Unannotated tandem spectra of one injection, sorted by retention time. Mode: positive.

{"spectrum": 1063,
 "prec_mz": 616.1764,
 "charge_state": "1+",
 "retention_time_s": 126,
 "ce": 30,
 "mz": [59.061,60.052,67.911,282.691,457.207,534.009,557.159,616.176],
 "i": [446,328,307,451,417,405,474,999]}

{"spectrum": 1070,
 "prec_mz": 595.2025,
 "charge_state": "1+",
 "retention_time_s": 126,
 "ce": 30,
 "mz": [59.061,64.971,92.102,591.457],
 "i": [999,69,293,96]}

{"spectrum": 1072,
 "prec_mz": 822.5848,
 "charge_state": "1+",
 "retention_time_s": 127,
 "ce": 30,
 "mz": [66.084,92.105,184.073,222.163,247.971,589.475],
 "i": [43,192,999,42,56,47]}

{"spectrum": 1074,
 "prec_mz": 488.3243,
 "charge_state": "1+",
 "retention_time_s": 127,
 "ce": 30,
 "mz": [59.061,174.031,192.041,238.220],
 "i": [216,368,999,159]}

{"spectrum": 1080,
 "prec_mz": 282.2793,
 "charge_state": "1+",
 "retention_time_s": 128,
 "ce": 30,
 "mz": [92.101,95.085,198.256,282.278],
 "i": [533,459,438,999]}

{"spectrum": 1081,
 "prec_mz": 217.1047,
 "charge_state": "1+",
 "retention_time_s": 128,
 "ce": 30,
 "mz": [114.090,133.988,194.011,217.105],
 "i": [77,63,100,999]}

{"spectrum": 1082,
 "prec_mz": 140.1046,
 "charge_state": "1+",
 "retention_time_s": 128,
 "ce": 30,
 "mz": [56.966,57.936,97.050,98.976,98.982,98.985,103.945,111.066,112.076,116.972,116.986,134.996,140.106],
 "i": [99,167,124,990,126,134,102,273,126,999,600,207,547]}

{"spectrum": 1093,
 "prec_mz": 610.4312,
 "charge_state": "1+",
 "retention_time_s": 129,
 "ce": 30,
 "mz": [50.979,85.899,92.100,92.106,151.075,159.877,247.969,344.082,351.680,439.290],
 "i": [177,196,327,429,999,245,280,223,236,273]}

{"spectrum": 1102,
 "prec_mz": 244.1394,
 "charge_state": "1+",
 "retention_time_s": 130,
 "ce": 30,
 "mz": [101.009,119.019,124.024,137.029,142.035,143.055,160.045,161.066,179.076,184.081],
 "i": [263,986,117,354,687,64,229,999,572,93]}

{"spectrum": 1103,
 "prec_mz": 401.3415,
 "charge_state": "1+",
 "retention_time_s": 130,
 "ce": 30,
 "mz": [59.061,85.865,92.104,135.081,191.106,401.340],
 "i": [738,325,999,526,483,849]}

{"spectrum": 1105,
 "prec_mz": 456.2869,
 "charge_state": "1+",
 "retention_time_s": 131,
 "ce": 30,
 "mz": [59.061,114.971,175.015,192.041,399.928,448.819],
 "i": [999,385,372,753,484,354]}

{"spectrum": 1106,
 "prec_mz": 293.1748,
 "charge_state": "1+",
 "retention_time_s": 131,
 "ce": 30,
 "mz": [54.029,92.105,94.957,101.060,149.025,180.129,200.028,207.830,209.117,237.112,293.173],
 "i": [92,197,117,114,115,125,130,151,182,320,999]}

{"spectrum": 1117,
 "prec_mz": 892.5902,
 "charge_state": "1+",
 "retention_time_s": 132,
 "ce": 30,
 "mz": [62.943,92.106,100.896,136.141,184.073,192.790,221.059,261.762,310.727],
 "i": [94,136,103,113,999,114,117,120,123]}

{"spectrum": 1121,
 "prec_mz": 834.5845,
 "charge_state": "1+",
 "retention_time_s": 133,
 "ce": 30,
 "mz": [78.022,92.100,92.106,109.143,128.968,184.073,220.021,238.295,339.069,596.218,662.159],
 "i": [42,128,115,44,47,999,53,53,54,63,65]}

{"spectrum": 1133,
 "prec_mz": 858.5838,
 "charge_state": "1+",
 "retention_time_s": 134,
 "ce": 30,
 "mz": [86.097,92.104,128.112,184.073,193.968,205.247,675.519,799.507],
 "i": [142,158,69,999,74,73,638,167]}

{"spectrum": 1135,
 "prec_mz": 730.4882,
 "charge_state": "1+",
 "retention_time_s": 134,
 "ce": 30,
 "mz": [92.104,166.140,184.073,219.174,227.001,323.148,378.246,379.211,389.230],
 "i": [850,185,576,255,215,999,221,670,236]}

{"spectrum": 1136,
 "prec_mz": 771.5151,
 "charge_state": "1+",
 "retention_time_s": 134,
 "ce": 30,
 "mz": [54.069,59.061,92.100,92.106,106.018,124.041,193.156,219.108,271.022,640.786],
 "i": [147,999,373,252,155,149,183,159,220,195]}

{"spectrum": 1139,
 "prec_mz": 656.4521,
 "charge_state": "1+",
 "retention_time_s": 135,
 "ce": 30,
 "mz": [53.940,92.104,219.175,518.508,639.423],
 "i": [261,649,999,338,391]}

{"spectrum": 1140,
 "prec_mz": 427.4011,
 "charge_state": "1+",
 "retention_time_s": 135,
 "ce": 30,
 "mz": [59.061,305.311,342.995,353.254],
 "i": [999,183,176,176]}

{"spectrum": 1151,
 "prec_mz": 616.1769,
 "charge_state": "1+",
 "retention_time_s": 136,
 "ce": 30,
 "mz": [175.094,337.166,557.162,616.172],
 "i": [328,243,421,999]}

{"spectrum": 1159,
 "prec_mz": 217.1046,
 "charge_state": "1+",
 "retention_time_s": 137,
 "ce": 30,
 "mz": [92.098,92.104,113.069,217.105],
 "i": [49,112,52,999]}

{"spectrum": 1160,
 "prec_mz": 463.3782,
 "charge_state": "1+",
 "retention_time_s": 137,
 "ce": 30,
 "mz": [59.061,77.299,89.564,100.859,130.741,177.091],
 "i": [999,310,277,349,340,554]}

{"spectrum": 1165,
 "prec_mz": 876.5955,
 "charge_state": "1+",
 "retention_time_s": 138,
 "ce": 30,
 "mz": [70.956,92.100,92.105,105.974,107.067,184.073,557.313,857.679],
 "i": [83,118,377,87,92,999,100,103]}

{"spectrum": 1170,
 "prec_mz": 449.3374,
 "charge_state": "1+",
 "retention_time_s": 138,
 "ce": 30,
 "mz": [52.931,59.061,92.100,92.105,156.947,440.267],
 "i": [119,999,286,465,144,170]}

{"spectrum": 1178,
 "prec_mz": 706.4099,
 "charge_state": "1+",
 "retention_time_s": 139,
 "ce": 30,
 "mz": [76.928,81.114,88.926,99.006,105.070,135.080,141.978,175.146,228.918,285.149,299.062,341.212,361.065,389.211],
 "i": [134,135,170,138,855,999,141,161,142,581,173,148,160,240]}

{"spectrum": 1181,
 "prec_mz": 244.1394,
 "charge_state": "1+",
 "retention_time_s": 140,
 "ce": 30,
 "mz": [92.101,92.106,101.009,119.019,124.025,137.030,142.035,143.055,160.046,161.066,179.076],
 "i": [53,52,265,999,79,220,570,45,140,774,400]}

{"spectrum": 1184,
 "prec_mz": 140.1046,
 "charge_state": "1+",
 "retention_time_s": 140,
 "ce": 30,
 "mz": [57.936,97.050,98.976,111.066,112.075,116.972,116.986,134.996,140.106],
 "i": [118,200,772,300,148,999,520,301,651]}

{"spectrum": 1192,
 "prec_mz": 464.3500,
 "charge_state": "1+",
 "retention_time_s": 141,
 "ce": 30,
 "mz": [145.614,423.323],
 "i": [46,999]}

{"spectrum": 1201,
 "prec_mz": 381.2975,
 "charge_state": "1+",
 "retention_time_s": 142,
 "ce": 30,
 "mz": [59.061,62.962,69.892,92.101,98.976,195.243,265.272,381.297],
 "i": [439,252,288,446,293,281,904,999]}

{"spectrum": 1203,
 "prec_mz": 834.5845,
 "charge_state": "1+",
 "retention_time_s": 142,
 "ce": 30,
 "mz": [59.947,86.097,92.103,99.135,118.060,145.081,184.073,240.824,547.812],
 "i": [58,88,207,65,61,76,999,71,76]}

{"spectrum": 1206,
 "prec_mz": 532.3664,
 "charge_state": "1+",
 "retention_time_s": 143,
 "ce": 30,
 "mz": [58.716,59.061,69.148,71.147,74.756,92.765,94.632,116.680,135.762,189.809,233.516,282.675,489.670],
 "i": [157,999,182,170,171,173,182,190,221,169,193,284,240]}

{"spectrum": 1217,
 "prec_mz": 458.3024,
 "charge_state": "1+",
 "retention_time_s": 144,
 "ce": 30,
 "mz": [59.061,71.052,76.072,115.887,136.053,173.033,174.031,192.041,317.277,400.250],
 "i": [475,149,143,172,166,210,281,999,191,192]}

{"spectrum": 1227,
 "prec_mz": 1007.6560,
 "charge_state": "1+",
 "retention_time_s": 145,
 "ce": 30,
 "mz": [76.580,92.105,196.713,274.500,355.192,775.420],
 "i": [364,999,353,398,370,425]}

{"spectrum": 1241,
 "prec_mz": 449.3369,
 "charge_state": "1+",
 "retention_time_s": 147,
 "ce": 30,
 "mz": [59.061],
 "i": [999]}

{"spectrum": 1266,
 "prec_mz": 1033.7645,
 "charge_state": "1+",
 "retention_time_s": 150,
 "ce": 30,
 "mz": [92.105,108.954,112.093,212.954,369.953,399.254,675.952],
 "i": [999,275,244,254,283,255,275]}

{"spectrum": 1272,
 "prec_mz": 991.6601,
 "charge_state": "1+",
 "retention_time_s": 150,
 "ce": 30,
 "mz": [100.975,102.076,272.024,272.816,451.307,595.808],
 "i": [640,684,780,760,999,769]}

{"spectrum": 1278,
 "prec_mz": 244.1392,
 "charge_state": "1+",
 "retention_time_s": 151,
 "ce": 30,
 "mz": [101.009,119.019,124.025,137.029,142.035,143.055,160.045,161.066,179.077,184.081],
 "i": [271,999,51,250,655,51,89,791,352,45]}

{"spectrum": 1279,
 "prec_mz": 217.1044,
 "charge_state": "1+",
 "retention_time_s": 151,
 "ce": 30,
 "mz": [92.037,92.105,98.976,114.092,217.105],
 "i": [37,145,43,53,999]}

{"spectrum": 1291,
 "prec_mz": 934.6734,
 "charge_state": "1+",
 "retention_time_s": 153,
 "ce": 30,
 "mz": [70.099,92.103,184.073,226.061,398.197,408.280],
 "i": [106,149,999,98,126,136]}

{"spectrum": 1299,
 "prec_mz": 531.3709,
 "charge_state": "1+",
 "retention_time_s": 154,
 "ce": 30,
 "mz": [59.061],
 "i": [999]}

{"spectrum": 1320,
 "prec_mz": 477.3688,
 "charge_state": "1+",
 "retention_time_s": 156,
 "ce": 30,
 "mz": [59.061,92.103],
 "i": [999,162]}

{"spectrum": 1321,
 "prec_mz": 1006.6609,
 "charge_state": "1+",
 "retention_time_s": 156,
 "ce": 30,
 "mz": [149.061,219.173,306.254,321.134,377.196,415.175,471.236,525.248,527.296,581.309,635.239,679.615,950.432,965.111],
 "i": [481,999,497,809,469,948,783,460,634,470,673,441,441,485]}

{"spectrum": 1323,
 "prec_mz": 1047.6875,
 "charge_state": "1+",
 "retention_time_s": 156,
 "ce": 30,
 "mz": [92.105,114.861,161.057,189.168,391.439,392.772,536.471,680.960],
 "i": [999,257,280,264,278,285,295,347]}

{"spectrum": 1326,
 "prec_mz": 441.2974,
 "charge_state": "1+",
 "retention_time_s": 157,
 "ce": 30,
 "mz": [59.061,105.070,118.161,367.875,411.897,441.295],
 "i": [999,473,282,316,364,940]}

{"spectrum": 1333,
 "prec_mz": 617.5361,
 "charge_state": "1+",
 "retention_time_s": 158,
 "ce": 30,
 "mz": [59.061],
 "i": [999]}

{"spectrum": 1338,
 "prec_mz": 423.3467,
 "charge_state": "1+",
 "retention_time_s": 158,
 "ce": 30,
 "mz": [57.071,59.061,71.086,90.028,127.912,245.119,247.145],
 "i": [999,812,695,423,446,412,389]}

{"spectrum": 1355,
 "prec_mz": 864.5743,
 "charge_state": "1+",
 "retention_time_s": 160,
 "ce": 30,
 "mz": [81.070,92.104,104.910,339.195,363.292,431.143,755.281],
 "i": [656,999,427,451,662,549,520]}

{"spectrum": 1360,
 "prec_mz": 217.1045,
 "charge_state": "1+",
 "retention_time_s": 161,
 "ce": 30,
 "mz": [92.102,186.178,217.104],
 "i": [54,47,999]}

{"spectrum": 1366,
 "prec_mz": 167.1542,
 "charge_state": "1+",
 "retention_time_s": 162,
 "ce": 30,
 "mz": [92.105,149.023,167.154],
 "i": [41,931,999]}

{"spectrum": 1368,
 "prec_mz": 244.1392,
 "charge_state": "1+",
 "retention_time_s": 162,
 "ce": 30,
 "mz": [63.990,72.047,92.100,92.105,101.009,119.019,124.024,137.030,142.035,143.055,160.045,161.066,179.076,184.082],
 "i": [46,46,51,133,258,999,77,269,645,67,151,920,482,75]}

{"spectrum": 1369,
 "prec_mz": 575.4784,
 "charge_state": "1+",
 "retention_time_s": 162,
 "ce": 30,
 "mz": [50.062,59.061,92.102,148.878,248.149,282.279,311.304,437.531,443.332],
 "i": [236,883,619,284,354,999,392,350,323]}

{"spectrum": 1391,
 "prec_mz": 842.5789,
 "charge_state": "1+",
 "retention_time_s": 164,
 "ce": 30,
 "mz": [59.061,92.103,96.288,122.315,144.418,144.521,171.235],
 "i": [986,999,363,415,442,411,377]}

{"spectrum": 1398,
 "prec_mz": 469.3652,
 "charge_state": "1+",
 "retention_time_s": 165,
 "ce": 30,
 "mz": [59.061,69.107,72.117,109.829,116.079,120.212,283.601,300.583,469.369],
 "i": [419,165,185,156,169,224,181,181,999]}

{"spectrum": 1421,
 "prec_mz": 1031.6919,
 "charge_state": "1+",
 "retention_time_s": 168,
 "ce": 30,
 "mz": [92.100,92.106,683.937,775.333,912.188],
 "i": [918,999,345,339,419]}

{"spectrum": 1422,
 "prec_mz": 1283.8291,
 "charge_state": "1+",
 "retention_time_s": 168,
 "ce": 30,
 "mz": [92.103,159.197,165.162,194.798,356.297,362.043,1087.779,1230.815],
 "i": [999,151,158,192,163,187,237,220]}

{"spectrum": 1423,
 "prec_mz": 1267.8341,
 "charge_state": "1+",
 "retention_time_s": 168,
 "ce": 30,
 "mz": [92.103,191.822,243.883],
 "i": [999,224,264]}

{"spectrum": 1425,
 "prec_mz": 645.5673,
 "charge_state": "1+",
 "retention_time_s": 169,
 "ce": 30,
 "mz": [59.061,70.100,92.104,102.973,163.128,243.133,585.703,607.127],
 "i": [999,95,521,112,116,118,122,137]}

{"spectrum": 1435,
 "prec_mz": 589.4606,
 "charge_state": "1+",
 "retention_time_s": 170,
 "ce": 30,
 "mz": [59.061,76.878,80.047,85.088,88.879,92.103,300.026,424.806,533.941,546.534],
 "i": [999,54,51,53,55,212,64,57,58,64]}

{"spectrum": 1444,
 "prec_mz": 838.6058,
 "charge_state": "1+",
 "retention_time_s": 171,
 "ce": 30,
 "mz": [92.103,95.086,184.073,653.548],
 "i": [75,47,999,130]}

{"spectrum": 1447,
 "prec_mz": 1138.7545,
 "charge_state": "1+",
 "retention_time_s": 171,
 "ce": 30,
 "mz": [92.103,163.112,219.173,266.117,282.702,291.026,517.169,563.224,619.286,675.354,731.411,987.172],
 "i": [999,503,848,293,299,298,330,877,696,432,554,359]}

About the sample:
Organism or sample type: Homo sapiens
Instrument: Thermo Q Exactive Orbitrap
Extract: MeOH:MeCN:H2O (5:3:2)
Material: cultured CD34+-derived reticulocytes
Method: lipidomics, positive mode
Title: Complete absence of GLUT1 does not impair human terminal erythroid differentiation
